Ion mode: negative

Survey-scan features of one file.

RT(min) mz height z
17.52 481.332 4.7e1 -
17.53 465.354 1.1e2 -
17.54 730.542 7.0e1 -
17.54 199.854 5.8e1 -
17.55 200.856 1.0e2 -
17.58 669.487 1.6e2 1
17.60 123.902 7.0e1 -
17.61 212.836 4.3e1 -
17.61 125.901 5.4e1 -
17.61 685.512 4.4e1 -
17.62 144.924 6.3e1 -
17.63 405.268 1.8e2 1
17.63 529.429 4.4e1 -
17.64 132.869 5.5e1 -
17.66 465.341 5.4e1 -
17.70 697.481 3.4e2 1
17.71 698.480 1.7e2 -
17.71 719.454 5.6e1 -
17.72 117.926 5.4e1 -
17.72 465.334 5.7e1 -
17.72 144.923 5.5e1 -
17.77 763.577 6.8e1 -
17.77 451.330 4.6e1 -
17.79 117.924 5.8e1 -
17.79 132.868 4.5e1 -
17.82 192.889 5.9e2 -
17.82 102.910 4.3e2 -
17.82 465.781 1.1e2 -
17.82 421.794 6.3e1 -
17.83 180.861 5.9e2 -
17.83 136.870 5.2e2 -
17.83 178.864 4.9e2 -
17.83 182.860 4.3e2 -
17.83 352.850 1.4e2 -
17.83 324.763 1.2e2 -
17.83 274.855 1.2e2 -
17.83 170.832 5.5e2 -
17.83 172.831 4.7e2 -
17.83 168.835 3.6e2 -
17.83 157.932 8.3e1 -
17.84 102.948 1.3e2 -
17.84 190.929 1.0e2 -
17.84 146.938 1.0e2 -
17.84 145.928 7.7e1 -
17.84 379.783 6.4e1 -
17.85 207.833 6.1e1 -
17.86 127.871 1.4e2 -
17.87 164.835 4.4e2 -
17.87 116.927 1.4e2 -
17.88 199.798 8.2e2 -
17.88 201.802 2.6e2 -
17.88 158.847 1.3e2 -
17.88 269.741 1.1e2 -
17.88 166.835 6.7e1 -
17.88 314.734 6.3e1 -
17.88 312.737 5.6e1 -
17.88 279.765 6.4e1 -
17.89 141.869 8.6e1 -
17.89 143.867 6.2e1 -
17.90 125.873 1.7e2 -
17.90 126.882 1.1e2 -
17.90 128.878 6.6e1 -
17.91 163.845 5.9e1 -
17.91 287.796 5.4e1 -
17.93 170.871 4.9e1 -
17.94 136.908 8.7e1 -
17.94 297.824 6.4e1 -
17.95 126.879 6.3e1 -
17.96 253.838 5.4e1 -
17.96 145.930 4.8e1 -
17.97 541.712 5.1e1 -
17.97 379.780 4.4e1 -
17.98 173.871 9.7e1 -
17.98 180.900 8.2e1 -
17.98 218.869 8.0e1 -
17.99 174.877 6.1e1 -
17.99 615.704 5.8e1 -
17.99 671.638 4.8e1 -
18.00 190.927 1.5e2 -
18.00 263.866 1.3e2 -
18.00 570.712 8.5e1 -
18.00 352.854 6.3e1 -
18.00 716.642 4.4e1 -
18.01 102.948 1.8e2 -
18.01 307.855 1.2e2 -
18.01 218.866 6.5e1 -
18.01 537.702 4.4e1 -
18.02 262.857 1.1e2 -
18.02 217.862 9.5e1 -
18.03 146.938 1.3e2 -
18.03 453.783 6.5e1 -
18.03 469.776 6.1e1 -
18.03 364.797 4.3e1 -
18.04 424.781 5.1e1 -
18.07 352.850 5.6e1 -
18.08 336.856 4.6e1 -
18.11 137.007 4.5e1 -
18.21 263.864 5.9e1 -
18.29 263.868 5.3e1 -
18.30 217.858 4.4e1 -
